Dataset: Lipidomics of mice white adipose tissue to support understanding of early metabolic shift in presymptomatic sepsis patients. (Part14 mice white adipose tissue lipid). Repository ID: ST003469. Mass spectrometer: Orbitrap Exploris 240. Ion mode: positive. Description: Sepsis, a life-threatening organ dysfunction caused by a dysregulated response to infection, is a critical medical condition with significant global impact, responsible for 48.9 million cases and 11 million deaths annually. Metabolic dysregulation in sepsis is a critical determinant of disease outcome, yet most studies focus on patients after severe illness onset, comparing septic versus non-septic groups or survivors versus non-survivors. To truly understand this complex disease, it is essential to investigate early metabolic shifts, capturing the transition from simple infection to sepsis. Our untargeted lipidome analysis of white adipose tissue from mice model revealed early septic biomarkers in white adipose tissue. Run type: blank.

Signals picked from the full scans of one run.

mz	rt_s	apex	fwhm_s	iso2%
745.456	1013	5.6e4	14	-
612.164	1013	6.5e4	46	-
350.254	1013	5.6e4	40	-
723.583	1014	5.2e4	14	-
734.527	1015	5.5e4	5	-
445.346	1015	5.3e4	5	-
311.930	1015	5.2e4	17	-
659.480	1015	5.2e4	7	-
779.248	1016	7.5e4	5	-
786.576	1016	6.6e4	8	-
491.309	1016	6.0e4	3	-
819.278	1016	4.8e4	9	-
934.879	1017	2.3e5	4	32
832.607	1017	1.2e5	15	-
840.623	1017	6.5e4	15	-
691.506	1017	6.4e4	4	-
571.430	1017	6.1e4	12	-
796.085	1017	6.0e4	7	-
946.881	1017	5.7e4	5	-
389.112	1017	5.2e4	6	-
907.850	1017	5.0e4	3	-
981.596	1017	5.0e4	7	-
883.772	1017	1.9e5	5	-
873.730	1017	1.9e5	5	-
904.831	1017	1.7e5	6	-
960.895	1017	1.1e5	5	-
914.349	1017	6.3e4	7	-
687.507	1017	5.7e4	4	-
749.548	1017	5.6e4	21	-
900.751	1017	5.5e4	3	-
921.867	1017	5.4e4	3	-
909.789	1018	1.0e5	5	-
801.587	1018	6.7e4	5	-
1071.791	1019	7.1e4	17	-
624.138	1019	7.1e4	13	-
477.302	1019	5.9e4	7	-
628.464	1019	5.0e4	12	-
1217.397	1019	5.0e4	5	-
865.528	1019	4.8e4	8	-
836.622	1019	7.1e4	15	-
864.635	1019	6.9e4	4	-
806.593	1019	6.7e4	4	-
861.630	1019	5.2e4	5	-
256.300	1020	5.3e4	9	-
1048.803	1020	4.9e4	12	-
688.520	1021	6.8e4	17	-
568.348	1021	5.4e4	42	-
757.648	1021	4.9e4	9	-
1130.334	1021	4.9e4	13	-
779.240	1021	6.7e4	7	-
834.224	1021	5.7e4	26	-
652.411	1021	5.2e4	18	-
298.347	1021	5.1e4	9	-
521.829	1021	5.1e4	16	-
681.845	1022	7.4e4	11	-
673.494	1022	5.7e4	11	-
447.118	1022	4.9e4	20	-
280.890	1023	5.8e4	10	-
743.545	1023	5.2e4	9	-
876.641	1023	5.9e4	6	-
803.590	1023	5.9e4	9	-
257.197	1023	5.8e4	12	-
578.437	1024	6.6e4	22	-
760.549	1024	5.4e4	5	-
866.817	1025	1.5e5	8	-
871.774	1025	8.4e4	7	-
779.246	1025	8.0e4	13	-
557.348	1025	6.4e4	19	-
604.790	1025	5.1e4	7	-
868.822	1025	5.0e4	5	-
499.816	1025	4.8e4	9	-
922.881	1025	1.1e5	7	-
796.582	1025	7.1e4	8	-
579.361	1025	6.1e4	4	-
898.666	1025	5.8e4	11	-
541.450	1025	5.4e4	7	-
991.734	1025	5.3e4	5	-
818.099	1025	5.2e4	7	-
965.713	1025	4.9e4	6	-
643.151	1026	7.7e4	38	-
743.677	1026	5.1e4	11	-
251.185	1026	4.9e4	30	-
609.882	1027	6.0e4	5	-
775.691	1027	6.0e4	6	-
659.481	1027	5.3e4	6	-
705.213	1028	5.9e4	50	-
1042.770	1029	7.4e4	36	-
491.309	1029	5.0e4	11	-
280.890	1029	5.1e4	10	-
734.530	1030	7.0e4	8	-
817.943	1030	6.8e4	31	-
604.456	1030	6.4e4	21	-
768.566	1030	5.4e4	6	-
849.632	1030	5.2e4	5	-
420.885	1030	4.8e4	26	-
762.561	1030	6.2e4	9	-
623.803	1030	5.4e4	16	-
861.631	1030	5.3e4	4	-
673.414	1030	5.1e4	7	-
818.590	1031	9.6e4	5	-
754.554	1031	8.2e4	5	-
636.981	1031	7.4e4	15	-
701.409	1031	6.3e4	9	-
922.882	1032	1.6e5	5	-
901.762	1032	1.4e5	5	-
300.202	1032	5.4e4	26	-
569.433	1032	5.2e4	15	-
906.848	1032	1.1e5	6	-
803.591	1032	8.5e4	5	-
962.910	1032	7.1e4	5	-
746.259	1032	6.0e4	28	-
820.603	1032	5.8e4	17	-
779.578	1033	8.9e4	22	-
413.266	1033	6.1e4	37	-
909.866	1033	5.9e4	5	-
1043.772	1034	7.0e4	41	-
789.079	1034	6.1e4	6	-
595.372	1034	6.0e4	6	-
895.000	1034	9.4e4	13	-
551.345	1034	5.9e4	21	-
743.678	1034	5.6e4	16	-
800.715	1034	5.1e4	7	-
875.986	1035	7.3e4	24	-
521.829	1035	5.9e4	27	-
389.112	1035	5.4e4	24	-
624.237	1036	5.8e4	88	-
682.515	1036	5.8e4	8	-
1063.785	1036	5.3e4	6	-
900.804	1036	1.7e5	3	-
792.572	1036	7.0e4	6	-
291.253	1036	4.8e4	21	-
809.593	1037	5.1e4	7	-
993.743	1037	5.0e4	7	-
767.562	1038	9.7e4	26	-
469.296	1038	6.0e4	26	-
798.927	1038	5.9e4	8	-
796.084	1038	5.7e4	8	-
770.565	1038	5.4e4	5	-
1130.334	1038	5.3e4	15	-
745.879	1038	4.8e4	5	-
894.848	1038	1.3e5	7	-
701.860	1038	8.6e4	29	-
869.647	1038	7.0e4	7	-
1008.733	1038	4.9e4	5	-
345.898	1038	4.8e4	24	-
835.618	1039	7.1e4	13	-
718.531	1039	6.6e4	13	-
965.714	1039	5.4e4	11	-
637.470	1040	5.9e4	7	-
732.447	1040	5.7e4	36	-
775.565	1040	5.5e4	13	-
775.690	1040	5.3e4	15	-
529.414	1040	5.0e4	6	-
741.546	1040	7.2e4	14	-
601.472	1040	5.1e4	7	-
488.302	1040	4.9e4	4	-
818.593	1041	8.5e4	7	-
981.598	1041	5.2e4	11	-
833.606	1041	5.1e4	3	-
541.450	1041	4.9e4	16	-
691.506	1042	7.0e4	9	-
825.603	1042	5.6e4	9	-
492.405	1042	5.5e4	32	-
578.437	1042	5.5e4	3	-
673.493	1042	5.4e4	7	-
436.261	1042	4.8e4	4	-
565.855	1042	7.6e4	48	-
665.461	1042	6.6e4	118	-
834.615	1042	5.0e4	11	-
604.790	1043	7.3e4	28	-
726.531	1043	6.5e4	3	-
782.581	1044	7.8e4	53	-
1013.750	1044	6.0e4	32	-
611.628	1044	5.6e4	25	-
499.816	1044	4.9e4	11	-
855.971	1044	4.9e4	6	-
914.677	1044	7.8e4	10	-
1043.272	1044	7.1e4	35	-
579.361	1044	5.3e4	7	-
820.275	1044	5.2e4	4	-
673.414	1044	5.0e4	9	-
847.619	1045	8.0e4	11	-
791.589	1045	6.9e4	29	-
749.548	1045	6.6e4	9	-
796.582	1046	6.2e4	7	-
735.537	1046	5.9e4	9	-
477.302	1046	5.7e4	9	-
956.708	1046	5.7e4	11	-
663.166	1046	5.1e4	17	-
913.820	1046	2.0e5	5	-
950.911	1046	1.1e5	7	-
762.560	1046	6.2e4	19	-
788.680	1046	5.5e4	17	-
929.793	1047	9.8e4	5	-
836.622	1047	8.0e4	34	-
832.240	1047	7.9e4	57	-
535.335	1047	6.6e4	15	-
755.554	1047	6.4e4	4	-
934.879	1047	5.8e4	8	-
402.358	1047	5.4e4	50	-
788.579	1047	5.3e4	7	-
856.638	1048	6.6e4	11	-
981.597	1048	5.9e4	53	-
1014.752	1048	5.1e4	13	-
819.593	1048	4.8e4	4	-
753.559	1048	7.8e4	35	-
311.930	1048	6.4e4	20	-
953.042	1048	5.6e4	6	-
460.365	1048	5.2e4	4	-
236.168	1048	4.9e4	7	-
832.607	1049	9.0e4	25	-
744.653	1049	8.3e4	58	-
848.628	1049	6.3e4	11	-
806.592	1049	5.8e4	11	-
1080.791	1049	5.4e4	3	-
803.589	1050	7.5e4	16	-
661.495	1050	7.5e4	34	-
587.868	1050	5.9e4	18	-
953.581	1050	5.5e4	75	-
465.128	1050	5.3e4	7	-
978.944	1051	1.3e5	7	-
1063.784	1051	4.8e4	12	-
798.925	1052	6.0e4	7	-
585.109	1052	5.5e4	5	-
485.388	1052	5.2e4	9	-
652.411	1052	5.1e4	17	-
256.300	1052	5.1e4	28	-
298.347	1052	5.1e4	22	-
922.880	1052	1.6e5	5	-
801.587	1052	8.5e4	12	-
898.667	1052	7.1e4	29	-
894.662	1052	6.9e4	11	-
927.835	1052	6.8e4	6	-
760.059	1052	6.1e4	6	-
993.743	1052	5.8e4	11	-
757.557	1052	5.4e4	6	-
1041.634	1052	5.3e4	7	-
1034.823	1053	5.7e4	30	-
815.597	1053	5.3e4	5	-
710.519	1053	5.1e4	15	-
674.504	1053	5.0e4	20	-
830.610	1054	5.4e4	9	-
767.062	1054	7.7e4	3	-
687.507	1054	7.2e4	66	-
972.721	1054	5.4e4	6	-
834.616	1054	5.4e4	6	-
865.529	1054	5.3e4	25	-
631.894	1054	5.1e4	6	-
659.515	1054	5.0e4	4	-
1042.771	1055	6.8e4	25	-
738.043	1055	5.9e4	7	-
703.508	1055	5.6e4	9	-
817.943	1056	8.6e4	49	-
728.535	1056	5.8e4	5	-
601.374	1056	5.5e4	13	-
800.716	1056	5.8e4	3	-
691.506	1056	4.9e4	10	-
573.359	1057	7.1e4	10	-
701.859	1057	6.7e4	26	-
819.278	1057	5.8e4	39	-
835.616	1057	5.8e4	7	-
579.362	1058	6.2e4	14	-
571.429	1058	5.7e4	18	-
808.593	1058	5.1e4	5	-
601.472	1058	4.9e4	6	-
420.885	1058	7.2e4	36	-
779.578	1058	6.5e4	8	-
718.531	1058	6.0e4	24	-
604.456	1058	5.9e4	29	-
480.426	1058	5.9e4	50	-
775.564	1058	5.3e4	9	-
350.254	1058	4.9e4	9	-
894.999	1059	6.5e4	26	-
985.729	1060	7.1e4	44	-
942.855	1060	5.5e4	5	-
890.649	1060	5.2e4	5	-
936.895	1060	1.9e5	7	26
992.959	1060	1.7e5	6	-
765.576	1060	1.1e5	9	-
803.590	1060	6.5e4	10	-
766.563	1060	6.4e4	9	-
914.347	1060	5.9e4	24	-
498.452	1060	5.9e4	28	-
615.455	1061	9.1e4	65	-
1071.791	1061	6.3e4	14	-
256.300	1061	5.6e4	7	-
585.443	1061	5.6e4	13	-
257.197	1061	5.3e4	26	-
785.579	1061	5.1e4	5	-
335.126	1061	5.0e4	5	-
1101.315	1062	6.2e4	10	-
389.112	1062	6.1e4	22	-
609.882	1062	6.0e4	5	-
793.579	1062	5.8e4	11	-
491.309	1062	5.5e4	29	-
624.138	1063	7.3e4	35	-
965.713	1063	5.6e4	20	-
516.374	1063	5.0e4	13	-
604.790	1063	5.0e4	6	-
281.052	1063	4.9e4	9	-
955.865	1064	5.5e4	5	-
226.159	1064	5.2e4	13	-
1006.974	1064	9.2e4	9	-
612.163	1064	7.9e4	12	-
908.863	1064	7.8e4	11	-
855.970	1064	6.0e4	14	-
477.303	1064	6.0e4	9	-
1100.812	1064	6.0e4	7	-
590.551	1064	5.9e4	7	-
488.301	1064	5.7e4	46	-
557.348	1064	5.6e4	13	-
719.289	1064	5.3e4	9	-
950.911	1065	1.2e5	7	-
578.938	1065	5.6e4	3	-
735.538	1065	5.3e4	10	-
1041.634	1065	5.0e4	9	-
753.562	1065	1.0e5	25	-
666.001	1065	8.9e4	134	-
436.261	1065	6.1e4	24	-
840.625	1066	7.3e4	48	-
726.533	1066	6.6e4	6	-
834.224	1066	6.2e4	30	-
614.409	1066	5.8e4	75	-
659.481	1067	7.8e4	27	-
772.568	1067	7.4e4	9	-
815.597	1067	7.2e4	10	-
836.623	1067	6.8e4	5	-
806.594	1067	6.8e4	14	-
380.337	1067	6.7e4	247	-
902.658	1067	6.2e4	9	-
743.545	1067	5.6e4	8	-
285.928	1067	5.3e4	13	-
740.884	1067	5.1e4	4	-
601.472	1067	5.0e4	9	-
847.618	1067	6.9e4	19	-
1013.749	1067	6.4e4	17	-
861.630	1067	6.2e4	5	-
849.629	1067	5.5e4	8	-
757.889	1067	5.4e4	9	-
1188.377	1067	5.2e4	7	-
1024.621	1068	8.1e4	179	-
705.520	1068	5.8e4	8	-
789.482	1068	5.0e4	9	-
535.335	1069	6.4e4	15	-
825.106	1069	5.7e4	6	-
656.494	1069	5.6e4	9	-
1091.743	1069	5.4e4	24	-
465.129	1069	4.8e4	3	-
818.594	1070	9.0e4	80	-
786.574	1070	8.1e4	4	-
513.322	1070	7.7e4	92	-
775.563	1070	6.6e4	9	-
1129.834	1070	5.5e4	5	-
611.628	1070	5.5e4	11	-
833.509	1070	5.2e4	11	-
413.266	1070	5.0e4	21	-
300.202	1070	4.8e4	7	-
803.589	1071	8.4e4	5	-
604.790	1071	5.8e4	4	-
762.561	1071	7.7e4	6	-
933.693	1071	6.9e4	20	-
557.348	1071	6.2e4	5	-
964.926	1072	9.3e4	7	-
1020.990	1072	8.6e4	5	-
926.270	1072	7.5e4	60	-
835.616	1072	6.4e4	10	-
832.606	1073	8.4e4	7	-
806.592	1073	6.0e4	6	-
477.302	1073	5.6e4	7	-
828.607	1073	7.1e4	4	-
898.667	1073	5.8e4	12	-
856.638	1074	9.1e4	32	-
1043.272	1074	8.1e4	22	-
691.507	1074	6.2e4	11	-
480.426	1074	6.0e4	39	-
551.345	1074	5.5e4	22	-
541.450	1074	5.1e4	36	-
837.621	1075	7.3e4	20	-
749.548	1075	5.8e4	24	-
656.494	1075	5.8e4	9	-
585.443	1075	5.6e4	6	-
1130.334	1076	6.1e4	19	-
1043.773	1077	8.5e4	13	-
615.455	1077	8.5e4	11	-
875.986	1077	6.8e4	9	-
832.241	1077	6.5e4	9	-
321.264	1077	6.0e4	90	-
710.520	1077	5.5e4	8	-
835.222	1077	5.5e4	8	-
978.942	1077	5.5e4	6	-
760.058	1077	4.9e4	6	-
808.591	1077	7.1e4	8	-
549.918	1077	7.0e4	9	-
820.601	1077	5.5e4	7	-
788.578	1078	6.4e4	9	-
875.318	1078	6.0e4	5	-
914.680	1078	5.6e4	5	-
499.816	1078	5.2e4	7	-
710.395	1079	1.8e5	171	-
733.547	1079	9.2e4	88	-
